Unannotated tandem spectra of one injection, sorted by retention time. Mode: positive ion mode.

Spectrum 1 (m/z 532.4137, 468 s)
195.099, 100%; 251.123, 92%; 275.128, 39%; 275.163, 37%; 277.146, 30%; 339.286, 39%; 463.331, 35%; 487.321, 40%; 515.372, 28%; 529.392, 39%

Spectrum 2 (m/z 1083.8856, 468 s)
211.092, 84%; 226.945, 100%; 336.933, 81%; 362.937, 86%; 493.373, 78%; 537.825, 70%; 589.416, 97%; 619.454, 78%; 1079.698, 78%; 1081.739, 96%

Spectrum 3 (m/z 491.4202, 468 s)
127.073, 14%; 129.078, 15%; 159.113, 14%; 171.054, 14%; 177.120, 14%; 235.131, 100%; 236.083, 14%; 236.133, 40%; 249.068, 14%; 249.143, 15%

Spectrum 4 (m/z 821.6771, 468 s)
213.102, 13%; 281.933, 16%; 351.170, 15%; 489.334, 13%; 549.369, 15%; 817.501, 15%; 818.559, 16%; 819.473, 18%; 819.581, 100%; 821.686, 13%

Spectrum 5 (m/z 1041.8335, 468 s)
226.950, 85%; 235.136, 57%; 455.248, 60%; 519.402, 66%; 534.386, 62%; 573.407, 57%; 577.391, 81%; 577.440, 59%; 1039.615, 100%; 1039.702, 89%

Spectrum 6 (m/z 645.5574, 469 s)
120.084, 32%; 257.119, 29%; 276.124, 28%; 317.173, 100%; 348.216, 32%; 363.219, 28%; 373.274, 31%; 458.139, 29%; 529.333, 32%; 643.455, 54%

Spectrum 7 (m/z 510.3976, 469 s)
76.946, 7%; 156.980, 7%; 441.336, 7%; 466.958, 7%; 467.349, 100%; 468.350, 27%; 469.350, 9%; 469.388, 11%; 507.388, 16%; 508.352, 9%

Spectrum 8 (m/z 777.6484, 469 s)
329.229, 82%; 357.262, 56%; 373.255, 79%; 401.289, 42%; 417.284, 91%; 443.287, 43%; 445.308, 61%; 461.308, 69%; 489.335, 75%; 775.533, 100%

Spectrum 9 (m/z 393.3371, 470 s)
61.062, 6%; 121.032, 22%; 121.102, 7%; 122.024, 7%; 149.022, 100%; 150.026, 12%; 159.122, 7%; 160.117, 7%; 169.796, 6%; 189.164, 7%

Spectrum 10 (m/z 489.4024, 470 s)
233.115, 100%; 234.119, 17%; 235.128, 11%; 379.253, 3%

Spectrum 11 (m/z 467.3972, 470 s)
107.086, 83%; 148.124, 83%; 176.985, 67%; 181.035, 85%; 188.001, 73%; 226.952, 83%; 251.125, 71%; 355.274, 69%; 412.193, 83%; 465.346, 100%

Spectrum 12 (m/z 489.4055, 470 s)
233.116, 100%; 234.120, 14%; 253.128, 3%

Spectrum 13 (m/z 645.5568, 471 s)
92.872, 25%; 113.099, 25%; 317.173, 100%; 347.216, 29%; 381.259, 27%; 418.211, 31%; 627.528, 29%; 642.453, 25%; 643.065, 30%; 643.474, 26%

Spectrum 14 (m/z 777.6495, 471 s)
329.232, 15%; 417.285, 21%; 445.320, 13%; 477.357, 14%; 487.327, 13%; 591.410, 14%; 601.472, 14%; 773.519, 15%; 774.398, 14%; 775.554, 100%

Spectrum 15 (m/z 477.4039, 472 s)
183.115, 74%; 199.153, 69%; 213.138, 100%; 228.192, 72%; 268.711, 72%; 307.205, 75%; 387.269, 85%; 435.532, 75%; 461.261, 72%; 464.517, 70%

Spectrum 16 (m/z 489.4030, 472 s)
111.012, 5%; 111.080, 6%; 123.119, 5%; 159.140, 6%; 225.096, 5%; 233.115, 100%; 234.117, 16%; 235.131, 7%; 347.236, 6%; 487.327, 5%

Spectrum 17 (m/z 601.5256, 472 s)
307.163, 21%; 317.172, 25%; 335.185, 22%; 338.162, 22%; 346.218, 23%; 347.189, 30%; 409.075, 20%; 533.396, 29%; 587.393, 35%; 599.434, 100%

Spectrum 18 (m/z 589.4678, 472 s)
234.114, 10%; 315.163, 33%; 317.201, 14%; 331.149, 17%; 333.167, 100%; 334.170, 34%; 463.463, 10%; 571.392, 11%; 586.911, 14%; 587.397, 29%

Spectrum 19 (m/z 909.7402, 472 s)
129.990, 71%; 158.966, 77%; 203.135, 62%; 215.102, 50%; 233.113, 48%; 489.354, 60%; 765.497, 53%; 906.625, 56%; 907.536, 68%; 907.621, 100%

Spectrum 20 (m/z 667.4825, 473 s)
203.054, 11%; 313.275, 9%; 353.226, 9%; 599.429, 100%; 600.432, 49%; 601.440, 16%; 621.409, 14%; 622.409, 11%; 664.476, 14%; 665.488, 17%

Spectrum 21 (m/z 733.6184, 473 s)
329.227, 41%; 373.256, 28%; 401.284, 36%; 445.315, 26%; 461.308, 26%; 489.334, 24%; 599.425, 35%; 730.487, 22%; 731.471, 53%; 731.522, 100%

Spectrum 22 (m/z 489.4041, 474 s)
105.070, 13%; 133.102, 13%; 135.119, 16%; 161.125, 14%; 187.878, 14%; 233.114, 100%; 234.115, 31%; 235.136, 40%; 486.330, 22%; 487.851, 17%

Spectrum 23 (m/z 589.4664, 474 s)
149.094, 18%; 289.179, 20%; 313.161, 30%; 331.149, 43%; 333.168, 100%; 334.170, 30%; 335.184, 33%; 377.297, 22%; 587.392, 65%; 587.476, 23%

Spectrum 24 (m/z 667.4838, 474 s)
536.329, 10%; 599.427, 100%; 600.426, 39%; 601.443, 15%; 621.410, 31%; 622.398, 14%; 648.444, 11%; 664.468, 23%; 665.467, 14%; 665.476, 23%

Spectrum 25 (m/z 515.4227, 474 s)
135.117, 11%; 175.033, 11%; 233.115, 56%; 234.115, 16%; 247.130, 12%; 261.148, 100%; 372.759, 11%; 379.299, 14%; 382.314, 14%; 513.414, 22%

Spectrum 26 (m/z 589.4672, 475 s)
49.036, 15%; 129.072, 15%; 261.141, 17%; 310.307, 14%; 333.167, 100%; 334.165, 19%; 335.183, 21%; 349.165, 14%; 532.394, 14%; 587.397, 38%

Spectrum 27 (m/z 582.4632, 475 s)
150.947, 43%; 165.084, 43%; 221.080, 43%; 233.118, 62%; 331.154, 43%; 397.319, 46%; 512.302, 45%; 579.394, 75%; 579.422, 100%; 580.420, 69%

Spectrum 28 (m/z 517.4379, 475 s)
121.095, 8%; 161.133, 9%; 211.104, 8%; 233.115, 35%; 261.145, 100%; 262.147, 20%; 291.129, 7%; 319.215, 8%; 381.098, 7%; 515.403, 8%

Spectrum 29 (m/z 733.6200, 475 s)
184.077, 22%; 233.071, 19%; 249.103, 17%; 267.153, 17%; 475.288, 17%; 533.362, 23%; 599.432, 26%; 620.452, 18%; 731.459, 24%; 731.522, 100%

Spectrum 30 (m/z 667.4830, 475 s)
353.137, 14%; 353.227, 18%; 415.212, 15%; 563.364, 16%; 584.368, 13%; 599.427, 100%; 600.428, 77%; 621.406, 38%; 664.470, 24%; 665.462, 31%

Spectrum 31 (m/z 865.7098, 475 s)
226.953, 54%; 233.071, 37%; 312.299, 35%; 520.413, 41%; 523.355, 35%; 839.721, 33%; 862.601, 63%; 863.475, 53%; 863.558, 86%; 863.612, 100%

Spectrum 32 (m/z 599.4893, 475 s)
119.090, 85%; 162.025, 64%; 163.133, 59%; 253.143, 56%; 260.202, 56%; 270.208, 56%; 287.096, 56%; 303.288, 60%; 379.295, 64%; 597.428, 100%

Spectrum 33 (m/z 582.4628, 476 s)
175.157, 37%; 226.954, 47%; 233.127, 37%; 301.147, 36%; 369.733, 35%; 517.381, 37%; 579.422, 100%; 580.379, 38%; 580.417, 62%; 580.453, 47%

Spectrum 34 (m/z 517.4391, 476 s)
50.929, 3%; 109.066, 5%; 119.082, 4%; 233.112, 3%; 259.146, 3%; 261.146, 100%; 262.149, 29%; 379.322, 4%; 514.375, 4%; 515.366, 4%

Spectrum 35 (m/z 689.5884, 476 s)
329.227, 35%; 347.178, 10%; 357.265, 23%; 373.256, 17%; 401.291, 25%; 417.278, 25%; 433.224, 12%; 445.308, 15%; 471.318, 14%; 687.501, 100%

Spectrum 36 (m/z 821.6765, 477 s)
226.951, 78%; 267.151, 71%; 393.235, 52%; 447.262, 52%; 477.354, 49%; 577.386, 55%; 691.447, 48%; 817.557, 75%; 817.598, 56%; 819.554, 100%

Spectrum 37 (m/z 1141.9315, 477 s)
226.961, 58%; 243.092, 50%; 265.969, 87%; 419.236, 58%; 451.278, 51%; 533.363, 50%; 589.401, 55%; 590.420, 60%; 633.483, 51%; 651.475, 100%

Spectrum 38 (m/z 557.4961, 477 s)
94.885, 21%; 235.127, 27%; 299.929, 24%; 317.169, 100%; 348.865, 27%; 377.451, 20%; 401.313, 20%; 409.244, 21%; 547.774, 21%; 555.394, 20%

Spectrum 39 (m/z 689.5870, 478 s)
357.263, 12%; 373.262, 17%; 399.270, 13%; 401.291, 15%; 417.285, 30%; 418.282, 17%; 435.231, 16%; 445.311, 23%; 489.336, 21%; 687.498, 100%

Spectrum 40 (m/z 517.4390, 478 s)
165.087, 12%; 171.120, 13%; 233.119, 18%; 234.827, 14%; 261.147, 100%; 262.156, 14%; 263.116, 12%; 263.153, 19%; 264.166, 15%; 515.362, 20%

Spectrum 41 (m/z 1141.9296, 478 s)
106.074, 49%; 226.951, 100%; 362.924, 62%; 503.341, 55%; 617.436, 63%; 619.448, 52%; 631.402, 52%; 633.421, 53%; 1069.858, 55%; 1141.944, 69%

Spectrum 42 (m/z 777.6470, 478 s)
209.113, 39%; 351.177, 35%; 385.149, 35%; 519.280, 43%; 519.298, 44%; 762.512, 37%; 773.526, 85%; 774.518, 44%; 775.440, 40%; 775.531, 100%

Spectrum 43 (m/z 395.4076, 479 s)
105.072, 82%; 117.072, 65%; 128.064, 51%; 131.086, 100%; 143.085, 71%; 144.093, 56%; 145.102, 97%; 147.116, 64%; 157.101, 60%; 173.132, 66%

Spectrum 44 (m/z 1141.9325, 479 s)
78.070, 56%; 89.861, 68%; 158.961, 67%; 233.111, 62%; 372.983, 56%; 448.340, 61%; 533.378, 100%; 619.407, 74%; 633.420, 91%; 1139.708, 60%

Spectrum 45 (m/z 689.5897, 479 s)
179.072, 38%; 233.076, 26%; 267.123, 22%; 333.164, 23%; 419.238, 22%; 431.205, 29%; 432.228, 23%; 433.220, 21%; 461.309, 22%; 687.493, 100%

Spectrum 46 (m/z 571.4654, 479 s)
214.160, 37%; 231.195, 41%; 315.165, 43%; 317.176, 35%; 429.287, 42%; 503.340, 28%; 568.396, 100%; 568.890, 87%; 569.387, 47%; 569.874, 28%

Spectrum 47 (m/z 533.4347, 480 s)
105.071, 67%; 209.113, 47%; 249.109, 61%; 252.799, 51%; 357.152, 54%; 500.321, 48%; 515.374, 76%; 530.360, 47%; 531.358, 100%; 531.449, 50%

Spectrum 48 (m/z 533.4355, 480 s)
158.968, 44%; 249.107, 64%; 277.141, 58%; 296.804, 37%; 303.297, 37%; 375.446, 40%; 493.362, 62%; 517.341, 41%; 527.974, 38%; 531.375, 100%

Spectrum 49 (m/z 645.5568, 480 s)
285.198, 9%; 313.234, 17%; 329.234, 19%; 330.232, 8%; 347.215, 10%; 357.262, 18%; 373.257, 28%; 374.257, 10%; 401.292, 24%; 643.477, 100%

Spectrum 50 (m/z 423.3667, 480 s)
105.067, 69%; 109.104, 79%; 137.068, 100%; 143.086, 53%; 202.085, 57%; 292.096, 59%; 353.304, 85%; 405.377, 69%; 419.433, 50%; 421.166, 59%

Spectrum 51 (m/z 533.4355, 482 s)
109.070, 32%; 166.075, 39%; 219.097, 56%; 249.111, 100%; 277.147, 44%; 386.258, 41%; 420.312, 31%; 453.331, 35%; 497.661, 34%; 531.365, 78%

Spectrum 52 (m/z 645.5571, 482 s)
225.108, 17%; 329.232, 25%; 363.215, 20%; 373.258, 19%; 401.284, 41%; 417.281, 29%; 443.295, 18%; 445.310, 27%; 445.353, 19%; 643.467, 100%

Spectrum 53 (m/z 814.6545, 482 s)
199.101, 34%; 349.731, 39%; 489.782, 33%; 513.303, 36%; 782.415, 33%; 811.554, 61%; 811.910, 39%; 812.544, 100%; 812.619, 33%; 812.652, 59%

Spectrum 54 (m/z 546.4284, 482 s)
172.988, 34%; 260.909, 33%; 261.148, 62%; 262.152, 48%; 477.349, 100%; 487.339, 39%; 528.045, 38%; 542.950, 34%; 543.400, 84%; 544.407, 66%

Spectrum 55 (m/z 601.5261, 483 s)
153.102, 6%; 158.969, 6%; 161.098, 5%; 278.114, 6%; 329.239, 6%; 345.201, 8%; 471.333, 7%; 533.381, 14%; 534.377, 7%; 599.449, 100%

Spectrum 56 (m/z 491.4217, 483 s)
111.092, 52%; 153.090, 56%; 173.131, 54%; 203.911, 60%; 235.122, 83%; 245.005, 56%; 249.260, 62%; 412.290, 60%; 423.272, 51%; 489.352, 100%

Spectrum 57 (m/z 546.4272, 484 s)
177.062, 51%; 271.134, 53%; 272.991, 54%; 310.920, 52%; 335.206, 64%; 431.361, 51%; 477.349, 98%; 543.416, 100%; 544.362, 66%; 544.411, 100%

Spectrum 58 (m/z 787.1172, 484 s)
195.015, 32%; 226.950, 39%; 365.131, 58%; 430.924, 37%; 772.996, 43%; 783.535, 43%; 784.542, 68%; 785.508, 91%; 785.553, 86%; 785.606, 100%

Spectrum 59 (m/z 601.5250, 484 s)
241.176, 12%; 285.207, 31%; 329.234, 24%; 345.202, 14%; 357.259, 42%; 358.263, 10%; 417.285, 19%; 533.380, 11%; 587.450, 10%; 599.452, 100%

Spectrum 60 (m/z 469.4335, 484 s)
108.873, 89%; 129.988, 94%; 135.061, 83%; 164.179, 85%; 175.173, 85%; 243.176, 96%; 265.960, 89%; 293.176, 81%; 428.678, 100%; 430.768, 91%

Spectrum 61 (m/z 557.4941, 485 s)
184.881, 43%; 217.086, 42%; 273.103, 46%; 301.142, 68%; 302.140, 64%; 302.964, 47%; 382.785, 46%; 524.868, 100%; 554.328, 49%; 555.409, 64%

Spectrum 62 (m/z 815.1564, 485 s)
217.166, 35%; 226.950, 39%; 307.150, 39%; 617.915, 35%; 811.516, 72%; 811.563, 40%; 812.503, 36%; 812.534, 36%; 812.587, 62%; 813.544, 100%

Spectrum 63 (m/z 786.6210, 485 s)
184.071, 53%; 365.144, 62%; 554.412, 42%; 634.731, 38%; 763.824, 39%; 783.541, 100%; 783.586, 72%; 784.428, 43%; 784.537, 42%; 784.591, 44%

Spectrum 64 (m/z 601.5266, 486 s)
311.209, 58%; 329.230, 99%; 345.201, 79%; 355.245, 50%; 357.268, 99%; 371.236, 46%; 373.254, 83%; 401.286, 100%; 402.300, 73%; 599.447, 58%

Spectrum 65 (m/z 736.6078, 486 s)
203.052, 57%; 305.131, 36%; 307.149, 40%; 485.285, 31%; 662.425, 31%; 732.512, 38%; 733.506, 100%; 734.490, 92%; 734.529, 49%; 736.611, 43%

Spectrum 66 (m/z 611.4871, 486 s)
401.297, 25%; 411.360, 38%; 443.293, 26%; 444.296, 21%; 607.448, 20%; 608.456, 51%; 608.757, 100%; 609.091, 46%; 609.319, 21%; 609.422, 59%

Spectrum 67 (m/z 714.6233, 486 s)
250.254, 23%; 262.253, 100%; 272.252, 22%; 280.263, 38%; 417.232, 17%; 433.220, 20%; 516.474, 19%; 534.485, 29%; 623.459, 21%; 711.960, 17%

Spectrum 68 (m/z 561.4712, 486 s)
146.110, 16%; 249.120, 24%; 282.238, 15%; 306.182, 14%; 475.379, 15%; 533.363, 23%; 541.444, 14%; 558.474, 15%; 558.855, 15%; 559.392, 100%

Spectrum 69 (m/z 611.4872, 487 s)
359.177, 28%; 365.140, 15%; 411.365, 22%; 427.364, 14%; 443.296, 13%; 608.455, 20%; 608.755, 100%; 609.087, 41%; 609.177, 21%; 609.424, 85%

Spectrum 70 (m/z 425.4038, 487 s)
107.089, 58%; 109.100, 42%; 157.097, 100%; 159.116, 53%; 161.136, 40%; 171.121, 45%; 201.172, 68%; 271.236, 45%; 393.353, 54%; 411.367, 63%

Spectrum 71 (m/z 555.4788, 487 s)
135.047, 69%; 180.158, 70%; 235.082, 82%; 285.203, 65%; 299.179, 65%; 302.175, 64%; 357.651, 75%; 552.371, 79%; 553.397, 70%; 555.483, 100%

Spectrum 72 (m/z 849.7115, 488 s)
381.248, 27%; 493.308, 27%; 507.368, 27%; 593.393, 29%; 814.571, 100%; 815.079, 55%; 845.594, 30%; 845.674, 32%; 846.585, 43%; 847.582, 70%

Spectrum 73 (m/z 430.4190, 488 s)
105.067, 47%; 109.103, 55%; 131.087, 37%; 145.102, 49%; 159.116, 43%; 175.109, 61%; 239.175, 42%; 411.362, 100%; 412.368, 37%; 413.372, 34%

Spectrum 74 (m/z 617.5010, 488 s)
153.090, 28%; 233.118, 51%; 324.878, 23%; 333.171, 77%; 361.200, 94%; 573.419, 31%; 613.375, 23%; 614.124, 28%; 615.424, 100%; 615.482, 33%

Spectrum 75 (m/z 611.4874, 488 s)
357.212, 24%; 359.183, 27%; 545.440, 34%; 607.453, 26%; 608.453, 37%; 608.758, 47%; 609.084, 100%; 609.357, 25%; 609.426, 94%

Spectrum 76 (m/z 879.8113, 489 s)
286.986, 7%; 451.354, 100%; 452.359, 34%; 453.356, 9%; 469.367, 25%; 470.362, 7%; 875.585, 6%; 876.907, 7%; 877.399, 19%; 877.579, 7%

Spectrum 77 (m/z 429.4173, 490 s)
107.050, 77%; 107.086, 65%; 133.101, 57%; 147.115, 56%; 158.100, 64%; 159.116, 100%; 161.095, 69%; 175.111, 69%; 176.116, 69%; 411.356, 69%

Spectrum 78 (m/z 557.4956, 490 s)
251.128, 20%; 285.203, 39%; 306.180, 22%; 313.233, 25%; 317.174, 22%; 329.228, 79%; 357.259, 100%; 358.272, 19%; 401.292, 20%; 555.423, 25%

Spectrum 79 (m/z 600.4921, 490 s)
173.153, 96%; 185.136, 78%; 317.166, 85%; 345.203, 100%; 346.192, 50%; 365.134, 52%; 371.238, 50%; 427.299, 57%; 535.389, 76%; 597.445, 71%

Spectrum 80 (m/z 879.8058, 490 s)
226.951, 34%; 451.351, 100%; 452.355, 29%; 571.385, 23%; 733.538, 24%; 875.611, 23%; 876.908, 39%; 877.379, 71%; 877.476, 43%; 877.921, 28%

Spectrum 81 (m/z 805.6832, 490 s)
357.259, 30%; 551.333, 30%; 688.479, 31%; 738.480, 37%; 786.510, 31%; 801.545, 36%; 801.735, 37%; 802.094, 34%; 802.543, 86%; 803.566, 100%

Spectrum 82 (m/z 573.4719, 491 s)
315.154, 5%; 317.172, 100%; 318.176, 29%; 319.186, 6%

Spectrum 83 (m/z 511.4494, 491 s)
111.079, 59%; 151.110, 65%; 158.969, 77%; 173.016, 59%; 231.093, 59%; 357.252, 100%; 443.341, 79%; 444.213, 64%; 445.307, 68%; 471.385, 67%

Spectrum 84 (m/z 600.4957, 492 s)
117.089, 38%; 173.158, 60%; 226.950, 50%; 317.172, 100%; 318.179, 59%; 345.204, 60%; 365.131, 41%; 409.343, 45%; 411.351, 37%; 598.435, 36%

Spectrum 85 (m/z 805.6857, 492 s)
252.128, 30%; 498.297, 30%; 547.320, 39%; 547.356, 28%; 690.474, 37%; 703.470, 29%; 801.570, 28%; 802.543, 49%; 802.592, 53%; 803.544, 100%

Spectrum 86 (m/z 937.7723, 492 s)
226.952, 62%; 233.080, 45%; 425.360, 54%; 425.860, 47%; 901.644, 46%; 902.152, 59%; 933.622, 65%; 934.555, 50%; 934.645, 72%; 935.648, 100%

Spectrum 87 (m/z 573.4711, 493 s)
315.152, 3%; 317.174, 100%; 318.177, 20%; 319.188, 10%; 571.393, 4%

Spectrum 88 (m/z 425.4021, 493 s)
84.890, 91%; 97.066, 91%; 159.112, 80%; 169.011, 76%; 238.172, 69%; 297.246, 87%; 322.846, 75%; 333.832, 89%; 340.143, 82%; 341.278, 100%

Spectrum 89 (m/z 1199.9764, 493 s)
217.081, 100%; 226.949, 92%; 251.126, 70%; 265.959, 75%; 430.900, 70%; 503.301, 74%; 537.371, 70%; 568.311, 73%; 619.543, 74%; 736.211, 71%

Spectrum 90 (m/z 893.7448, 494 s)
226.949, 33%; 357.262, 33%; 361.145, 32%; 401.285, 42%; 427.303, 37%; 533.360, 50%; 607.425, 30%; 889.629, 49%; 890.155, 34%; 891.626, 100%

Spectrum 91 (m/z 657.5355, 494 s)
211.094, 24%; 233.077, 30%; 399.225, 30%; 401.189, 22%; 401.230, 100%; 402.232, 34%; 403.237, 21%; 405.216, 29%; 469.368, 35%; 655.460, 40%

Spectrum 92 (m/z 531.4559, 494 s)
106.067, 10%; 109.064, 12%; 125.093, 12%; 137.105, 15%; 159.115, 15%; 261.147, 26%; 275.163, 100%; 276.168, 36%; 411.317, 11%; 529.365, 11%

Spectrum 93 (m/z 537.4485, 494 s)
142.076, 22%; 191.116, 22%; 226.949, 19%; 255.105, 18%; 261.063, 17%; 265.956, 22%; 335.188, 16%; 385.174, 17%; 469.359, 19%; 535.394, 100%

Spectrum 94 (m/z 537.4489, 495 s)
275.889, 9%; 279.156, 10%; 319.858, 8%; 369.200, 7%; 396.218, 8%; 456.850, 8%; 462.110, 7%; 514.866, 8%; 526.587, 9%; 535.396, 100%

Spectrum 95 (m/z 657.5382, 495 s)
107.083, 38%; 213.108, 38%; 399.210, 65%; 401.230, 100%; 403.228, 41%; 405.235, 36%; 469.361, 35%; 654.480, 36%; 655.440, 50%; 655.478, 31%

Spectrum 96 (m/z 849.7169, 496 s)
337.104, 71%; 401.286, 38%; 445.308, 100%; 446.323, 49%; 489.337, 39%; 814.566, 70%; 815.060, 82%; 815.571, 48%; 846.572, 60%; 847.595, 41%

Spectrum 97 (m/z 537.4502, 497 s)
167.145, 19%; 181.957, 20%; 237.115, 21%; 251.119, 22%; 265.965, 28%; 362.213, 19%; 367.058, 19%; 497.282, 37%; 534.366, 24%; 535.397, 100%

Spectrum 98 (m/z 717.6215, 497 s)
265.139, 46%; 307.179, 41%; 433.217, 95%; 451.335, 37%; 477.355, 39%; 561.411, 71%; 562.416, 78%; 714.463, 39%; 715.491, 100%; 715.534, 64%

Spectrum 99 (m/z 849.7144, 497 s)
337.111, 61%; 357.260, 54%; 358.265, 40%; 401.285, 59%; 445.313, 100%; 489.339, 48%; 533.371, 67%; 814.570, 75%; 815.574, 42%; 847.610, 62%

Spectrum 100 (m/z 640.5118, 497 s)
209.080, 57%; 241.094, 45%; 301.176, 52%; 385.197, 53%; 387.201, 51%; 417.327, 45%; 471.326, 50%; 607.440, 49%; 637.453, 100%; 638.450, 66%

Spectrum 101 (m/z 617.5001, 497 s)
179.079, 17%; 226.821, 20%; 240.958, 42%; 333.169, 100%; 335.180, 54%; 336.187, 19%; 361.200, 36%; 409.359, 27%; 577.321, 18%; 615.433, 47%

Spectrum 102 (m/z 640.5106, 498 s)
209.080, 100%; 209.104, 42%; 265.956, 39%; 331.156, 38%; 385.184, 46%; 471.338, 51%; 637.450, 73%; 637.533, 58%; 638.451, 38%; 638.945, 37%

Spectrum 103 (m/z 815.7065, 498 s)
487.295, 62%; 533.300, 70%; 539.396, 60%; 789.071, 64%; 792.877, 58%; 801.540, 58%; 813.216, 81%; 813.614, 100%; 814.026, 62%; 814.067, 66%

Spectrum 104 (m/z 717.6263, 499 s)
431.204, 24%; 433.220, 32%; 459.231, 23%; 517.391, 25%; 561.411, 32%; 629.487, 23%; 651.491, 21%; 715.475, 100%; 715.535, 58%; 716.015, 21%

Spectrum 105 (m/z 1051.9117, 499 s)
226.950, 7%; 317.169, 5%; 517.391, 6%; 535.397, 6%; 537.398, 100%; 538.397, 38%; 539.398, 12%; 540.394, 8%; 1047.757, 5%; 1048.724, 5%

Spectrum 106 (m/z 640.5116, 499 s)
211.093, 57%; 226.951, 41%; 317.166, 46%; 429.315, 42%; 537.397, 60%; 637.447, 100%; 637.520, 45%; 637.767, 41%; 637.968, 37%; 638.449, 67%

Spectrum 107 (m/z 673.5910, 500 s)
318.175, 16%; 417.224, 100%; 418.225, 20%; 419.237, 15%; 517.385, 17%; 537.397, 16%; 640.438, 49%; 640.946, 34%; 641.457, 24%; 671.458, 45%

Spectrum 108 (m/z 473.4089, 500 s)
93.073, 58%; 129.993, 76%; 267.096, 50%; 321.703, 77%; 325.807, 69%; 337.113, 51%; 429.316, 51%; 446.240, 55%; 471.252, 50%; 471.349, 100%

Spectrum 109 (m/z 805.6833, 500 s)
129.986, 26%; 233.108, 20%; 401.290, 66%; 445.309, 51%; 446.317, 19%; 489.342, 47%; 802.606, 26%; 802.886, 25%; 803.227, 21%; 803.579, 100%

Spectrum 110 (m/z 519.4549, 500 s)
113.060, 9%; 153.068, 9%; 158.964, 9%; 233.115, 100%; 234.120, 28%; 235.131, 34%; 236.134, 27%; 267.161, 14%; 442.066, 9%; 517.388, 10%

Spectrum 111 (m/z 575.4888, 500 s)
212.050, 8%; 240.957, 11%; 301.182, 14%; 317.174, 12%; 319.188, 100%; 320.191, 19%; 505.379, 13%; 572.458, 9%; 573.403, 19%; 575.497, 9%

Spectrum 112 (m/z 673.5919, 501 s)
317.167, 21%; 415.208, 24%; 417.224, 46%; 418.226, 41%; 419.230, 31%; 537.394, 26%; 640.442, 100%; 640.942, 72%; 641.444, 63%; 671.472, 24%

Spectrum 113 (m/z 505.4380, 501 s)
221.115, 85%; 232.094, 76%; 258.850, 85%; 317.355, 81%; 347.109, 100%; 437.250, 76%; 446.340, 71%; 500.924, 78%; 503.357, 97%; 503.392, 76%

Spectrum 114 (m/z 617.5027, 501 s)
207.147, 11%; 242.956, 10%; 315.154, 9%; 331.151, 21%; 333.165, 100%; 334.165, 16%; 335.183, 14%; 359.185, 16%; 614.411, 10%; 615.425, 22%

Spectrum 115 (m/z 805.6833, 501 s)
233.075, 36%; 401.288, 45%; 489.335, 34%; 533.360, 52%; 801.574, 43%; 802.095, 63%; 802.573, 74%; 803.104, 36%; 803.579, 100%; 804.099, 33%

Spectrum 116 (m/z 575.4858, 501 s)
94.070, 15%; 161.097, 16%; 255.082, 17%; 293.156, 15%; 319.188, 100%; 320.186, 31%; 491.379, 19%; 505.390, 18%; 550.704, 16%; 573.405, 54%

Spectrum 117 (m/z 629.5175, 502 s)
115.110, 35%; 173.151, 100%; 175.130, 46%; 345.203, 38%; 347.219, 52%; 348.225, 49%; 375.216, 34%; 625.924, 36%; 626.437, 66%; 627.456, 52%

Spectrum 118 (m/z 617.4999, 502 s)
240.968, 13%; 331.153, 31%; 332.160, 19%; 333.166, 100%; 334.169, 15%; 335.182, 14%; 361.204, 15%; 363.215, 14%; 614.437, 15%; 615.417, 52%

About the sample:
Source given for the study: LapTop
Acquired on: maXis
Study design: 47 runs from 96-well plate positions, measured on a maXis instrument.
Title: LapTop v2
